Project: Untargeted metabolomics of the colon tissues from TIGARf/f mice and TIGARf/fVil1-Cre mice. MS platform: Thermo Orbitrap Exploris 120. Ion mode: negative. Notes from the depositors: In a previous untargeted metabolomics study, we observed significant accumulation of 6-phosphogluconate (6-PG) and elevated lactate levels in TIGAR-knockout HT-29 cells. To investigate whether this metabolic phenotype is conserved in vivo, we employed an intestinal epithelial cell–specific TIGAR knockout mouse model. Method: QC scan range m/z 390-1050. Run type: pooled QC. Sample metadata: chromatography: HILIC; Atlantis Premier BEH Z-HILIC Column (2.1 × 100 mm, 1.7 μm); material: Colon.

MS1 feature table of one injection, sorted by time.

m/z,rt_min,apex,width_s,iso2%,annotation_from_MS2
871.5794,0.38,1.3e5,4,40,
409.2356,0.38,1.3e5,3,-,
894.6200,0.38,1.2e5,3,-,
519.3690,0.38,1.1e5,3,-,
459.3477,0.38,9.2e4,3,-,
633.4850,0.38,9.1e4,2,-,
867.7373,0.38,8.6e4,2,-,
912.5759,0.38,8.4e4,2,-,
916.6045,0.38,7.1e4,3,-,
489.3247,0.38,6.6e4,3,-,
802.5963,0.38,6.2e4,5,-,
611.5008,0.38,6.1e4,2,-,
433.0114,0.38,5.9e4,4,-,
840.5747,0.39,4.6e6,4,-,
816.5751,0.39,3.7e6,4,-,PC 34:2; C42H80NO8P [M+CH3COO]-
842.5888,0.39,2.4e6,4,-,
818.5893,0.39,1.8e6,4,10,
561.4860,0.39,1.8e6,2,8,
864.5747,0.39,1.4e6,3,-,PC 38:6; C46H80NO8P [M+CH3COO]-
866.5895,0.39,1.4e6,3,-,PC 38:5; C46H82NO8P [M+CH3COO]-
533.4547,0.39,1.4e6,2,7,
868.6049,0.39,1.2e6,3,22,PC 38:4; C46H84NO8P [M+CH3COO]-
814.5595,0.39,8.9e5,4,-,PC 34:3; C42H78NO8P [M+CH3COO]-
838.5589,0.39,6.8e5,4,-,C44H82NNaO10P-
823.5602,0.39,6.2e5,4,-,
799.5601,0.39,5.0e5,4,-,
843.5490,0.39,4.6e5,4,-,
643.4890,0.39,4.0e5,2,12,
819.5494,0.39,3.9e5,4,-,
825.5765,0.39,3.5e5,4,-,
559.4705,0.39,3.2e5,2,-,
615.4578,0.39,3.0e5,3,-,
801.5757,0.39,3.0e5,4,-,
892.6055,0.39,2.8e5,3,-,
845.5624,0.39,2.7e5,3,81,
812.5430,0.39,2.5e5,3,-,
419.2383,0.39,2.4e5,4,-,
890.5899,0.39,2.4e5,3,-,
748.5252,0.39,2.3e5,4,-,
849.5754,0.39,2.3e5,3,-,
